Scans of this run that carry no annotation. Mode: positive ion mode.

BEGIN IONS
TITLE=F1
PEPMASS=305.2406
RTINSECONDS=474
133.100 100
121.101 97
107.085 96
105.071 80
119.085 77
147.115 75
143.082 66
131.084 62
135.117 54
93.070 50
91.054 45
175.108 44
161.134 35
95.086 34
221.152 32
175.147 31
203.144 31
149.100 31
117.070 30
145.102 27
161.099 26
177.164 26
END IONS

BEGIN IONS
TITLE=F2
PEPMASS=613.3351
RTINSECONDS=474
553.329 100
319.209 35
167.087 34
121.102 32
149.058 31
225.164 31
173.134 31
207.119 30
121.063 30
211.148 28
349.217 27
253.157 27
320.198 26
245.136 26
227.115 25
186.143 24
315.213 24
197.133 23
554.339 23
479.173 22
235.140 22
215.104 22
END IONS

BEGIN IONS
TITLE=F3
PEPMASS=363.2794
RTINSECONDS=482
179.144 100
180.146 14
123.081 12
193.159 8
109.065 7
124.116 6
307.220 6
133.098 6
233.190 5
363.280 4
124.086 4
261.193 4
177.128 4
123.121 4
275.213 4
245.193 4
230.161 4
331.261 4
176.985 3
121.071 3
145.099 3
159.125 3
END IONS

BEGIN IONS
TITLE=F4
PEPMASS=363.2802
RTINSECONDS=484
179.143 100
123.080 44
307.228 16
109.065 13
180.145 12
137.096 11
119.083 8
107.086 8
135.082 8
133.102 8
147.115 7
95.086 7
331.259 6
193.161 6
135.117 6
276.195 5
173.132 5
111.081 4
157.102 4
165.166 4
178.129 4
150.137 4
END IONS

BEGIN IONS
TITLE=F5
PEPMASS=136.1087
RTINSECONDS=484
121.088 100
120.080 57
106.064 28
136.111 28
122.095 15
107.082 13
134.097 12
120.848 11
104.048 11
93.057 8
124.833 6
119.069 5
106.083 3
END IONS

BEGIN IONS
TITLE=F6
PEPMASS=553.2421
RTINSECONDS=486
309.127 100
384.193 89
403.308 84
281.143 83
419.157 80
252.036 79
363.284 79
404.281 77
240.099 74
407.263 71
121.068 70
405.298 69
220.940 67
173.059 66
419.187 66
201.124 63
485.318 63
135.001 60
261.968 60
367.076 60
371.194 60
196.101 57
END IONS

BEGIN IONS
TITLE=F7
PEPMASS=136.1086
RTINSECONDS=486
121.089 100
120.081 41
106.064 31
122.094 18
94.066 15
124.076 11
134.098 10
END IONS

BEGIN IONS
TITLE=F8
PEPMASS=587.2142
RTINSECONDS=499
544.238 100
527.208 85
543.239 54
511.208 48
512.226 46
334.249 41
287.089 41
515.337 41
305.246 39
500.242 38
223.099 38
552.198 37
291.194 35
158.970 34
482.207 34
528.206 33
541.237 32
319.234 31
483.208 29
558.854 29
225.069 28
543.306 27
END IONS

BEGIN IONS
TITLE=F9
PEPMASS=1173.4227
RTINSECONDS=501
587.227 100
588.235 69
589.233 18
588.372 16
438.214 13
556.236 13
735.035 13
592.156 12
1112.255 12
968.814 12
505.186 12
317.047 11
1084.658 10
132.990 10
1036.480 10
596.221 9
583.874 9
591.250 9
1103.326 8
422.190 7
586.652 7
1104.642 6
END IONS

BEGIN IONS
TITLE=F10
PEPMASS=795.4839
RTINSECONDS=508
184.075 100
331.222 18
532.201 16
125.096 15
185.075 15
187.140 14
345.227 14
201.161 14
159.113 13
229.171 12
131.078 12
286.142 12
388.849 12
492.840 12
325.178 12
387.246 12
109.099 11
141.070 11
247.151 11
304.908 11
485.274 11
780.575 11
END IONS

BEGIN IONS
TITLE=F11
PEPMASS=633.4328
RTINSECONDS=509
226.951 100
173.130 44
135.119 31
410.834 24
369.176 22
133.102 22
201.164 21
227.956 21
158.965 20
233.147 20
359.254 19
541.401 19
175.115 19
294.938 19
327.224 17
362.238 17
149.137 16
273.160 16
428.276 16
215.893 16
273.186 16
362.928 16
END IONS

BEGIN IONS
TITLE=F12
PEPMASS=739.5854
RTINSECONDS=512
381.299 100
382.303 38
398.902 14
383.304 9
184.078 7
166.071 7
243.942 5
294.952 5
385.232 5
215.049 5
437.224 5
379.276 5
381.146 5
381.173 5
218.925 4
339.110 4
378.299 4
379.244 4
270.980 4
379.198 4
382.841 4
244.953 4
END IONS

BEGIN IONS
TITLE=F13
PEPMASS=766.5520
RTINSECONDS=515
184.074 100
185.080 13
226.944 8
421.226 7
570.863 7
183.968 6
609.330 6
409.308 6
421.908 6
423.172 6
312.954 6
313.161 6
438.227 6
265.965 6
407.310 6
430.918 5
255.935 5
394.142 5
171.002 5
521.276 5
754.855 5
287.129 5
END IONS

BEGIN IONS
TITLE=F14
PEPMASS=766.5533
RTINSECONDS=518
184.074 100
226.953 14
288.921 10
763.536 10
405.154 7
404.910 6
185.074 6
448.009 6
407.298 5
372.968 5
377.165 5
124.999 5
427.869 5
158.959 5
369.165 4
428.853 4
424.885 4
356.910 4
631.218 4
227.956 4
271.983 4
537.320 4
END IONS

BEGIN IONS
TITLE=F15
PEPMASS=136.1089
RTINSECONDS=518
121.090 100
120.080 58
106.066 28
134.099 28
107.068 18
108.079 16
119.084 13
91.048 13
118.079 12
104.050 11
122.088 11
123.999 10
44.931 10
120.157 6
END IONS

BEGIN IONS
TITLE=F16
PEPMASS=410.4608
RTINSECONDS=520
131.980 100
154.953 75
245.193 62
231.053 60
184.206 59
183.060 58
309.100 57
279.120 56
323.179 56
138.059 55
341.125 55
242.281 52
186.227 49
353.194 46
371.172 45
408.342 40
214.253 39
334.209 39
136.071 38
272.312 34
341.158 29
238.100 22
END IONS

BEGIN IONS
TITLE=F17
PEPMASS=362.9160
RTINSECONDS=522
149.021 100
226.954 96
158.963 87
246.875 46
218.089 45
179.146 43
161.016 43
277.104 43
307.181 42
109.103 41
179.066 41
289.088 40
145.100 36
247.877 35
361.256 34
183.102 33
349.727 29
249.179 25
227.982 20
360.357 19
END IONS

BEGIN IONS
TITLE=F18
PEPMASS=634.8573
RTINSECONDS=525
226.951 100
531.320 22
170.118 21
227.950 20
319.219 17
435.160 17
453.920 16
576.343 15
143.079 15
158.965 14
298.922 14
305.165 14
294.930 13
381.300 13
632.412 13
249.154 13
362.942 12
498.284 12
547.422 12
576.438 12
545.115 11
353.290 10
END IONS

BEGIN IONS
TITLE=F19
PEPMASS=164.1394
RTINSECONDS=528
135.105 100
134.095 59
148.114 32
149.118 26
120.082 21
115.053 17
121.087 16
106.065 16
136.110 15
119.054 15
147.098 12
136.164 10
93.072 9
END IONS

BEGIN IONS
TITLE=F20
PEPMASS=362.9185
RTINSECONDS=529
361.251 100
158.965 66
157.003 49
251.131 41
265.158 40
301.195 37
293.197 35
361.164 33
90.976 32
283.130 32
226.953 31
149.020 30
360.330 28
305.204 28
264.206 27
361.194 27
208.944 26
251.087 25
258.069 25
302.291 23
361.304 22
294.935 20
END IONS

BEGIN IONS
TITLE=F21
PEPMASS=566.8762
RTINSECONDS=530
226.954 100
158.967 34
294.942 31
362.928 24
509.543 20
208.153 20
363.216 19
133.081 19
455.343 19
545.465 19
184.071 18
564.490 18
277.138 18
430.912 18
487.337 18
235.136 17
565.294 17
521.267 16
564.788 16
227.947 15
247.148 15
331.192 14
END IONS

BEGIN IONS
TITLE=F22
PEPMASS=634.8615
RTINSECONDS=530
226.951 100
175.134 22
362.075 19
449.252 19
295.186 18
125.018 17
462.253 16
565.256 16
580.801 16
344.921 15
433.295 15
298.898 14
294.937 14
291.078 14
278.900 14
455.300 14
598.858 13
327.177 13
135.003 13
158.962 13
577.367 13
545.437 12
END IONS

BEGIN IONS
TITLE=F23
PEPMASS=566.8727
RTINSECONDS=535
226.953 100
158.967 25
365.329 20
532.856 17
473.155 17
294.933 15
257.124 14
225.155 14
223.171 13
358.925 13
455.322 13
230.919 12
181.054 12
294.860 11
464.344 11
447.807 11
454.269 11
431.239 10
184.068 10
193.081 10
196.062 10
505.267 10
END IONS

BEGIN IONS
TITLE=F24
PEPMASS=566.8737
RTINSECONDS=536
226.950 100
158.963 45
293.081 20
175.068 16
132.985 15
147.073 14
362.947 14
228.954 14
116.076 14
239.099 14
504.241 13
475.222 13
321.239 13
533.268 13
239.132 12
535.794 12
294.982 12
298.926 11
209.091 11
227.956 11
310.961 11
123.034 11
END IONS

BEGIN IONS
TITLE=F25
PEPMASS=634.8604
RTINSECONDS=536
226.952 100
158.967 24
151.117 16
362.932 16
227.951 16
310.929 15
277.209 13
337.122 13
406.951 13
153.053 13
423.242 13
427.322 13
194.164 12
295.198 12
248.040 11
291.163 11
313.133 10
352.188 10
137.055 10
228.991 10
294.938 10
304.176 10
END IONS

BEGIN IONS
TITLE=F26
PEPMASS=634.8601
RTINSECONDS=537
226.952 100
158.965 27
294.934 20
227.954 18
362.926 15
131.087 14
288.192 13
571.481 13
423.160 13
504.890 13
137.057 13
133.107 12
382.300 12
277.108 12
430.912 11
631.397 11
173.010 11
577.410 11
217.188 10
362.848 10
175.144 10
243.942 10
END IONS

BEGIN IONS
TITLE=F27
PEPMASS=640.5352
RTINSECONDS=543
297.209 100
200.952 47
236.132 29
216.918 29
638.076 29
189.127 28
286.209 28
352.245 27
355.283 26
249.159 25
439.219 25
638.544 25
144.108 25
270.973 25
284.928 25
300.176 24
349.270 24
239.924 23
480.826 23
151.151 23
303.901 23
437.214 23
END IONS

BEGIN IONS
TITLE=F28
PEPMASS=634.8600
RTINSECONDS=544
226.952 100
158.964 34
633.148 27
200.944 23
362.922 21
475.265 20
203.026 19
294.950 19
295.191 18
386.839 18
380.967 18
633.323 17
327.220 17
216.945 15
353.115 15
280.271 15
498.881 15
369.188 15
416.875 15
438.173 15
356.256 14
433.316 14
END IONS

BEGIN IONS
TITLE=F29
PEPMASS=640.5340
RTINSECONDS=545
226.947 100
297.207 91
262.255 66
298.212 40
383.164 38
437.856 38
280.265 37
153.164 36
370.213 34
151.075 34
518.489 33
203.102 33
291.115 33
267.269 30
235.117 29
232.913 28
283.143 28
421.311 28
177.115 28
229.051 28
301.218 28
500.482 28
END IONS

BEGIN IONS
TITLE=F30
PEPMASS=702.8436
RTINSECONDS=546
226.952 100
158.965 39
430.926 26
230.922 22
362.932 19
291.142 19
294.943 18
557.870 18
223.159 17
310.925 17
362.856 17
242.932 17
444.322 16
499.458 16
501.881 16
642.412 16
645.457 16
284.995 15
700.971 15
329.243 14
227.952 13
288.922 13
END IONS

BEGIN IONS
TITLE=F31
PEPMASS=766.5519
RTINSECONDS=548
184.074 100
226.951 12
185.076 10
583.499 6
465.222 5
184.111 5
227.947 5
148.826 4
158.962 4
413.339 4
200.955 4
362.927 4
124.993 4
426.207 4
498.892 4
287.932 4
447.132 4
660.827 4
728.450 4
179.069 4
294.941 4
458.290 4
END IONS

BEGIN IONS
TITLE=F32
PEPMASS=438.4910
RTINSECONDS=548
243.289 100
242.303 82
214.250 78
157.118 68
242.873 59
265.137 57
368.809 57
307.143 53
150.127 51
308.145 51
270.318 49
186.226 46
226.953 45
240.911 43
424.684 43
436.224 43
140.955 39
242.281 36
266.283 36
335.191 33
245.732 29
435.933 25
END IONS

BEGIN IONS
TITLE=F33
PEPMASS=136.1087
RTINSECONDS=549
121.088 100
120.081 52
106.065 52
136.111 41
122.090 21
107.068 14
91.051 12
92.052 8
104.050 8
118.078 8
105.056 7
95.072 7
102.043 7
93.053 6
134.094 6
107.088 6
125.080 6
123.092 5
134.121 5
END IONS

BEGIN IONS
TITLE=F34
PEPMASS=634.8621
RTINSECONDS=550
226.953 100
331.229 30
362.927 29
332.233 20
126.106 18
361.235 18
199.156 17
200.955 17
189.163 16
285.221 16
465.334 16
177.160 16
137.134 16
171.117 16
228.958 15
231.137 15
549.366 15
107.083 15
169.097 15
188.116 14
360.277 14
155.066 14
END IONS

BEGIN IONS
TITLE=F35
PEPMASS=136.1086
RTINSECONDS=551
121.089 100
120.082 70
134.097 30
136.112 29
106.062 23
122.091 16
107.071 9
108.081 9
109.995 9
104.046 8
91.052 7
106.079 7
95.086 7
123.098 7
93.057 7
120.940 4
106.122 3
END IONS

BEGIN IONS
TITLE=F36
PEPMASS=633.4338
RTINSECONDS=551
226.953 100
158.963 25
268.216 24
341.282 22
336.925 22
362.936 22
497.317 20
131.087 20
294.941 18
227.957 18
147.119 17
123.116 17
218.201 16
480.351 16
109.097 15
171.109 15
175.105 15
335.228 15
367.252 15
443.290 15
133.101 15
161.136 15
END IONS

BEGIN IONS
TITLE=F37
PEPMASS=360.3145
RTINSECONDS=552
226.958 100
304.210 88
139.047 85
214.865 43
158.961 22
END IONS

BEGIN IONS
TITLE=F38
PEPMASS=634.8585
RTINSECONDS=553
226.953 100
158.964 17
294.945 14
524.334 11
411.189 10
213.165 9
360.267 9
263.136 8
394.296 8
461.893 8
294.148 8
359.256 8
492.327 8
431.296 8
119.084 8
149.137 8
228.960 8
239.095 8
294.859 8
393.288 8
438.505 8
633.145 8
END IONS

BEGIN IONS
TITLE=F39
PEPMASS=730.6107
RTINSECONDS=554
393.295 100
394.301 85
226.949 20
320.871 11
158.959 8
360.297 8
363.246 8
665.444 8
200.951 7
431.300 7
184.076 7
396.718 7
391.333 7
434.306 7
550.869 7
259.138 6
728.503 6
395.304 6
728.621 6
410.813 6
644.567 6
367.297 6
END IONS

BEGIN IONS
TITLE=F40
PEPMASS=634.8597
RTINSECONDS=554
226.951 100
158.963 20
265.141 18
444.367 15
99.080 13
362.923 13
271.117 13
144.107 13
438.501 12
171.117 12
261.121 11
129.985 10
263.121 10
360.090 10
165.056 9
430.929 9
495.427 9
228.954 9
267.131 9
321.153 9
496.318 9
160.970 9
END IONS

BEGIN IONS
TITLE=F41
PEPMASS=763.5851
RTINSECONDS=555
393.298 100
394.302 31
184.074 19
158.964 5
395.303 5
127.109 2
311.933 2
216.928 2
393.380 2
265.968 2
421.906 2
760.953 2
337.926 2
488.788 2
466.868 2
560.157 2
123.043 2
393.225 2
420.866 2
394.164 2
393.415 2
226.952 2
END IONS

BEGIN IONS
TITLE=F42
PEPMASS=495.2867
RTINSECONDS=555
158.962 100
238.121 64
429.300 54
439.081 49
322.353 47
322.796 45
381.297 44
221.127 42
290.895 42
493.299 39
172.113 36
317.086 36
480.289 36
226.956 35
279.122 33
290.786 33
418.795 33
288.936 32
381.786 32
333.151 29
265.151 26
493.185 25
END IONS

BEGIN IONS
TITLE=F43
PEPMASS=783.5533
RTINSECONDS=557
393.301 100
413.263 50
200.953 34
394.297 25
414.275 25
184.075 21
226.948 18
336.931 13
375.942 12
446.895 12
243.017 12
158.962 12
411.271 12
362.929 11
216.921 11
514.901 11
713.452 11
310.928 11
297.185 10
378.920 10
237.106 10
437.261 10
END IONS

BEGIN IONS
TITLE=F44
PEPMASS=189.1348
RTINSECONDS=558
134.095 100
149.121 43
174.116 20
148.111 18
150.118 17
102.966 13
149.938 8
END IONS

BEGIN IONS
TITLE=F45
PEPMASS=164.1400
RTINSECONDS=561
135.103 100
134.097 73
136.106 35
148.116 25
149.116 16
94.066 14
119.068 13
147.100 13
120.077 12
162.124 10
121.097 10
149.142 8
END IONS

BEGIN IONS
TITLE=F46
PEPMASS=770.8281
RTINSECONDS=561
184.076 100
362.928 63
226.954 41
430.908 32
294.944 25
185.081 21
413.262 21
498.894 14
336.932 12
767.565 12
361.198 12
481.132 12
596.713 12
768.574 12
403.258 11
572.372 11
694.857 11
361.890 11
265.965 10
566.897 10
647.386 10
216.924 10
END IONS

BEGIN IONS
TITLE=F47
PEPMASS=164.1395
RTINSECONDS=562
134.096 100
135.104 93
136.107 49
164.141 31
148.111 30
147.106 23
150.129 23
120.081 22
149.120 19
103.057 18
121.089 18
133.090 16
94.064 16
107.063 15
119.068 15
162.134 14
108.093 10
END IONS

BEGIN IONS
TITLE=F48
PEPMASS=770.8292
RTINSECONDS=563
184.072 100
362.926 67
226.953 60
185.072 27
158.965 26
498.910 25
413.261 24
430.918 22
767.560 22
310.929 17
451.896 15
129.988 15
393.328 15
364.937 15
768.574 15
402.298 14
348.883 14
425.119 14
428.820 14
702.842 14
107.965 13
767.604 13
END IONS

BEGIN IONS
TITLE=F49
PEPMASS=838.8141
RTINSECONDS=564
430.915 100
498.901 52
226.950 50
362.928 25
573.809 21
431.920 20
835.754 19
438.501 19
263.122 17
472.898 17
158.962 17
294.938 16
381.078 16
218.910 15
123.939 15
438.909 15
566.273 15
836.594 14
200.953 14
364.936 13
568.268 13
771.607 13
END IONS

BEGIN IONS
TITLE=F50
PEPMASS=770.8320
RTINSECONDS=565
184.073 100
362.921 81
226.950 63
430.912 43
158.965 27
227.963 22
363.930 22
498.894 21
200.960 19
767.589 19
280.890 17
185.079 17
104.106 16
228.956 15
411.237 15
378.902 15
518.856 15
161.117 13
357.112 13
504.416 13
233.162 12
695.842 12
END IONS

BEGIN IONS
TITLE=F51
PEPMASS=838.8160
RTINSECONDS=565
430.914 100
226.954 55
362.927 53
498.891 23
158.963 21
566.876 21
567.898 19
265.955 18
640.833 18
498.933 17
521.321 15
659.170 15
192.089 15
228.109 15
438.863 15
499.916 15
363.929 15
486.901 15
432.872 14
227.250 14
575.120 14
357.138 13
END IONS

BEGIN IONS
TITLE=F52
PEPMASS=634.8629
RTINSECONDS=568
226.954 100
294.946 21
158.965 19
198.094 14
227.956 14
277.122 13
102.963 11
147.115 11
416.449 11
632.450 11
362.852 11
414.984 11
383.294 10
242.936 10
434.897 10
210.891 10
177.113 10
279.106 10
273.144 9
283.214 9
412.188 9
534.478 9
END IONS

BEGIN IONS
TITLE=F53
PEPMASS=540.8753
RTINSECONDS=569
200.951 100
241.187 25
158.963 24
226.947 24
135.001 20
217.086 18
342.999 17
279.133 17
181.089 16
525.380 16
249.922 15
336.920 14
161.128 13
310.927 13
201.959 12
268.859 12
417.246 12
537.363 12
420.219 11
475.249 11
156.949 11
238.152 11
END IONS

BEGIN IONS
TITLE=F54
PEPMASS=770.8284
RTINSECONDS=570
226.953 100
184.075 67
362.931 43
430.913 38
767.572 22
503.823 19
436.929 18
228.958 16
158.965 15
364.926 15
185.083 15
399.316 14
625.851 14
703.879 14
221.978 14
287.025 13
344.862 13
414.247 13
363.931 13
294.947 13
216.916 12
227.952 12
END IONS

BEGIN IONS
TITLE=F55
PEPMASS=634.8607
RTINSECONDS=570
226.951 100
150.128 29
294.943 27
362.929 21
364.930 16
147.008 16
117.095 15
298.906 15
363.316 15
437.195 13
428.331 13
631.369 13
227.962 12
229.006 12
279.170 12
294.863 12
437.903 12
158.965 11
315.894 11
307.958 11
632.505 11
346.205 10
END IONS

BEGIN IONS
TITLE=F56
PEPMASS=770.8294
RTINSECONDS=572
226.952 100
362.925 56
184.073 45
158.964 36
430.924 34
294.940 21
488.910 21
185.079 21
634.862 20
431.910 18
377.246 18
647.490 18
619.486 17
363.915 17
498.902 17
428.931 17
243.935 16
447.894 16
566.888 16
768.734 16
364.955 15
385.258 15
END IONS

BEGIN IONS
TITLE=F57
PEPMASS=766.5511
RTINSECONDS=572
184.073 100
226.951 29
362.924 15
109.101 11
450.953 10
393.284 10
138.101 9
270.983 9
366.009 9
421.058 9
700.306 9
380.876 8
482.393 8
184.133 8
593.293 8
730.470 8
349.277 8
409.205 8
554.317 8
197.978 8
717.799 8
411.180 7
END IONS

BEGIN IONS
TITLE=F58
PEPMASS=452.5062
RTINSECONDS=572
203.059 100
125.136 95
158.962 95
228.265 90
207.058 83
222.119 78
450.374 78
371.167 70
382.295 70
248.102 68
450.551 68
180.989 67
308.089 63
125.096 62
261.157 60
351.213 57
200.952 40
371.731 40
433.377 40
163.139 35
END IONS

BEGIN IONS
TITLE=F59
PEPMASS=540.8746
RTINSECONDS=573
200.953 100
135.006 21
107.967 16
226.951 16
329.094 16
227.955 15
337.004 14
537.301 14
132.988 13
363.276 13
201.957 12
345.341 12
121.101 12
476.328 12
198.993 12
269.030 11
268.955 11
298.313 11
158.965 11
294.865 11
228.957 10
311.300 9
END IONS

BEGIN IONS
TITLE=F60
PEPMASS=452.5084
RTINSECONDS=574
219.133 100
369.195 87
387.171 86
317.213 84
128.951 82
340.253 80
293.164 79
391.234 70
383.233 66
366.378 62
337.158 46
450.522 39
315.193 36
END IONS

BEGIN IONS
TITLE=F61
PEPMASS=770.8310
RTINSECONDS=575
226.953 100
430.914 57
362.929 50
294.940 42
184.073 20
441.302 16
363.926 15
180.070 13
185.088 13
510.316 12
706.838 12
360.192 11
272.148 11
374.892 11
709.523 11
200.955 11
518.205 10
698.765 10
357.903 10
498.916 10
713.500 10
295.933 9
END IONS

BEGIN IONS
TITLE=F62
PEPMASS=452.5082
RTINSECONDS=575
230.922 100
283.076 85
422.395 82
367.168 77
354.103 73
393.178 70
371.141 68
385.175 68
160.965 62
302.142 62
323.193 61
187.982 59
231.073 59
288.895 59
263.123 49
450.975 39
226.947 30
301.143 22
END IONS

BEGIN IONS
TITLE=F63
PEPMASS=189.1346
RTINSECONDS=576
134.098 100
149.119 35
135.099 29
105.063 25
174.126 24
106.907 22
133.086 20
148.117 19
147.102 18
189.136 18
173.110 16
120.961 15
161.084 15
175.118 13
128.969 11
150.127 11
133.930 6
END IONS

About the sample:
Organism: Acropora yongei
Mass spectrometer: maXis
Preparation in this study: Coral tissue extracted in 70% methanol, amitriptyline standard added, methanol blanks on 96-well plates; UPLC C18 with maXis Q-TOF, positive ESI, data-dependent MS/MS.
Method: C18 UPLC, positive ESI, maXis Q-TOF
Material: coral tissue extract
Extract: 70% methanol
Project: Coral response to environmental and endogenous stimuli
